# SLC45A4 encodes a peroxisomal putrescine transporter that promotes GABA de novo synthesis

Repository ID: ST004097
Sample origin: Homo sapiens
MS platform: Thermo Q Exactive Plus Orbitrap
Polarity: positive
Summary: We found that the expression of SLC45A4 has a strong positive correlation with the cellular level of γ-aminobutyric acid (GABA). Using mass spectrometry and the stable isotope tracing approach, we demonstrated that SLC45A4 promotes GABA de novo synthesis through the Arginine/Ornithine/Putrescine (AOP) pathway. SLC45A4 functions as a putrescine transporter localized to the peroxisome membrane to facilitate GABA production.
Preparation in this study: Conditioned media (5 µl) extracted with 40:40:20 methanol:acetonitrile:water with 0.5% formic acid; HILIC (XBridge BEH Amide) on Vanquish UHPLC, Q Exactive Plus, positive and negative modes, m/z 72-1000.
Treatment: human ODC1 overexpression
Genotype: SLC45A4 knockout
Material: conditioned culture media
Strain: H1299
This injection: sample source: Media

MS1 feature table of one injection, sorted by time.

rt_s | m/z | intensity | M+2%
363 | 182.978 | 1.0e5 | -
363 | 162.076 | 6.3e4 | -
364 | 231.084 | 1.9e5 | -
364 | 203.934 | 1.1e5 | -
364 | 208.935 | 4.4e4 | -
364 | 275.110 | 1.8e5 | -
364 | 319.137 | 1.3e5 | -
364 | 286.943 | 7.0e4 | -
365 | 155.964 | 1.5e5 | -
365 | 323.063 | 6.5e4 | -
365 | 206.028 | 1.6e5 | -
365 | 358.919 | 1.2e5 | -
365 | 402.883 | 1.1e5 | -
365 | 212.936 | 1.0e5 | -
365 | 526.884 | 1.0e5 | -
365 | 217.973 | 5.6e4 | -
365 | 215.089 | 2.5e5 | -
365 | 302.974 | 1.9e5 | -
365 | 619.883 | 1.7e5 | -
365 | 524.904 | 1.5e5 | -
365 | 215.978 | 1.3e5 | -
365 | 274.936 | 1.3e5 | -
365 | 340.882 | 1.2e5 | -
365 | 252.929 | 1.1e5 | -
365 | 484.886 | 9.0e4 | -
365 | 316.935 | 8.1e4 | -
365 | 377.178 | 6.9e4 | -
365 | 274.171 | 5.8e4 | -
366 | 172.058 | 1.5e5 | -
366 | 242.962 | 1.3e5 | -
366 | 286.126 | 1.1e5 | -
366 | 142.134 | 8.6e4 | -
366 | 333.188 | 6.8e4 | -
366 | 177.135 | 2.6e5 | -
366 | 186.917 | 2.5e5 | -
366 | 139.012 | 2.2e5 | -
366 | 365.073 | 2.0e5 | -
366 | 400.904 | 1.7e5 | -
366 | 233.100 | 1.7e5 | -
366 | 197.090 | 1.4e5 | -
366 | 216.129 | 1.1e5 | -
366 | 237.968 | 1.1e5 | -
366 | 438.917 | 1.1e5 | -
366 | 546.886 | 1.1e5 | -
366 | 295.935 | 1.0e5 | -
366 | 243.121 | 8.3e4 | -
366 | 399.178 | 2.1e5 | -
366 | 462.904 | 1.6e5 | -
366 | 422.886 | 1.5e5 | -
366 | 177.038 | 1.5e5 | -
366 | 628.889 | 1.4e5 | -
366 | 544.907 | 1.4e5 | -
366 | 245.136 | 1.4e5 | -
366 | 308.933 | 1.3e5 | -
366 | 317.209 | 1.2e5 | -
366 | 242.100 | 1.2e5 | -
366 | 313.235 | 1.1e5 | -
366 | 356.914 | 1.1e5 | -
366 | 244.910 | 1.1e5 | -
366 | 519.969 | 1.1e5 | -
367 | 446.956 | 2.3e5 | -
367 | 218.108 | 2.1e5 | -
367 | 366.139 | 2.1e5 | -
367 | 522.925 | 2.0e5 | -
367 | 189.074 | 1.7e5 | -
367 | 241.116 | 1.6e5 | -
367 | 229.963 | 9.1e4 | -
367 | 393.298 | 2.5e5 | -
367 | 285.056 | 2.3e5 | -
367 | 156.042 | 2.3e5 | -
367 | 438.943 | 2.2e5 | -
367 | 191.115 | 1.4e5 | -
367 | 256.962 | 8.9e4 | -
367 | 262.135 | 1.1e5 | -
367 | 157.084 | 9.8e4 | -
368 | 168.147 | 2.3e5 | -
368 | 363.961 | 1.1e5 | -
368 | 225.205 | 9.7e4 | -
368 | 686.437 | 2.6e5 | -
368 | 832.899 | 1.7e5 | -
368 | 608.936 | 1.6e5 | -
368 | 338.990 | 1.3e5 | -
368 | 351.207 | 1.2e5 | -
368 | 632.928 | 1.0e5 | -
368 | 522.951 | 9.9e4 | -
368 | 533.909 | 1.9e5 | -
368 | 458.971 | 2.0e5 | -
368 | 147.016 | 1.6e5 | -
368 | 520.969 | 1.5e5 | -
368 | 337.967 | 1.5e5 | -
368 | 493.014 | 1.4e5 | -
368 | 437.236 | 1.4e5 | -
368 | 432.719 | 1.3e5 | -
369 | 393.210 | 2.5e5 | -
369 | 498.990 | 2.4e5 | -
369 | 135.003 | 2.4e5 | -
369 | 229.025 | 2.1e5 | -
369 | 289.126 | 1.9e5 | -
369 | 350.794 | 1.8e5 | -
369 | 582.274 | 1.7e5 | -
369 | 586.891 | 1.6e5 | -
369 | 487.189 | 1.2e5 | -
369 | 614.955 | 1.1e5 | -
369 | 128.907 | 9.6e4 | -
369 | 411.011 | 2.3e5 | -
369 | 246.951 | 2.0e5 | -
369 | 760.932 | 2.0e5 | -
369 | 173.983 | 2.0e5 | -
369 | 707.947 | 2.0e5 | -
369 | 810.917 | 1.8e5 | -
369 | 299.009 | 1.5e5 | -
369 | 570.958 | 1.4e5 | -
369 | 607.961 | 1.2e5 | -
369 | 420.994 | 1.1e5 | -
369 | 633.942 | 2.6e5 | -
369 | 691.997 | 2.6e5 | -
369 | 351.211 | 2.3e5 | -
369 | 189.970 | 2.2e5 | -
369 | 543.999 | 2.1e5 | -
369 | 891.444 | 2.1e5 | -
369 | 212.005 | 1.9e5 | -
369 | 435.988 | 1.9e5 | -
369 | 353.976 | 1.8e5 | -
369 | 252.981 | 1.7e5 | -
369 | 713.007 | 1.5e5 | -
369 | 604.955 | 1.4e5 | -
369 | 745.614 | 1.3e5 | -
369 | 123.003 | 1.2e5 | -
369 | 690.939 | 1.1e5 | -
369 | 715.950 | 1.0e5 | -
370 | 215.986 | 2.6e5 | -
370 | 672.006 | 2.2e5 | -
370 | 448.979 | 2.1e5 | -
370 | 573.464 | 1.8e5 | -
370 | 321.950 | 1.7e5 | -
370 | 148.023 | 1.7e5 | -
370 | 162.951 | 1.5e5 | -
370 | 433.290 | 1.5e5 | -
370 | 301.141 | 1.4e5 | -
370 | 830.007 | 1.1e5 | -
370 | 271.981 | 2.6e5 | -
370 | 773.498 | 2.6e5 | -
370 | 461.995 | 2.5e5 | -
370 | 408.960 | 2.3e5 | -
370 | 934.968 | 2.2e5 | -
370 | 584.944 | 2.1e5 | -
370 | 993.009 | 1.7e5 | -
370 | 564.910 | 1.5e5 | -
370 | 518.991 | 2.5e5 | -
370 | 727.438 | 2.1e5 | -
370 | 679.516 | 1.8e5 | -
370 | 574.911 | 1.7e5 | -
370 | 504.950 | 1.2e5 | -
371 | 867.481 | 2.6e5 | -
371 | 789.949 | 2.5e5 | -
371 | 541.952 | 2.4e5 | -
371 | 638.514 | 2.4e5 | -
371 | 592.941 | 2.3e5 | -
371 | 561.484 | 2.0e5 | -
371 | 871.951 | 2.0e5 | -
371 | 965.937 | 1.8e5 | -
371 | 896.002 | 1.8e5 | -
371 | 266.893 | 1.8e5 | -
371 | 737.470 | 1.5e5 | -
371 | 272.186 | 1.3e5 | -
371 | 136.062 | 1.3e5 | -
371 | 600.018 | 1.0e5 | -
371 | 674.943 | 2.5e5 | -
371 | 625.944 | 2.5e5 | -
371 | 943.924 | 2.4e5 | -
371 | 818.971 | 2.4e5 | -
371 | 802.019 | 2.3e5 | -
371 | 404.974 | 1.9e5 | -
371 | 888.994 | 1.9e5 | -
371 | 932.444 | 1.8e5 | -
371 | 556.010 | 1.8e5 | -
371 | 696.468 | 1.6e5 | -
371 | 754.009 | 1.6e5 | -
371 | 872.919 | 1.6e5 | -
371 | 304.008 | 1.5e5 | -
371 | 432.718 | 1.5e5 | -
371 | 530.982 | 1.5e5 | -
371 | 949.486 | 1.3e5 | -
371 | 645.435 | 2.3e5 | -
371 | 809.440 | 2.2e5 | -
371 | 850.442 | 2.1e5 | -
371 | 528.479 | 2.1e5 | -
371 | 761.518 | 1.6e5 | -
371 | 543.942 | 1.6e5 | -
371 | 554.999 | 1.4e5 | -
371 | 801.931 | 1.2e5 | -
372 | 486.489 | 2.6e5 | -
372 | 520.483 | 2.4e5 | -
372 | 861.920 | 2.2e5 | -
372 | 715.956 | 1.9e5 | -
372 | 830.952 | 1.9e5 | -
372 | 989.984 | 1.8e5 | -
372 | 590.003 | 1.8e5 | -
372 | 900.974 | 1.7e5 | -
372 | 951.965 | 1.6e5 | -
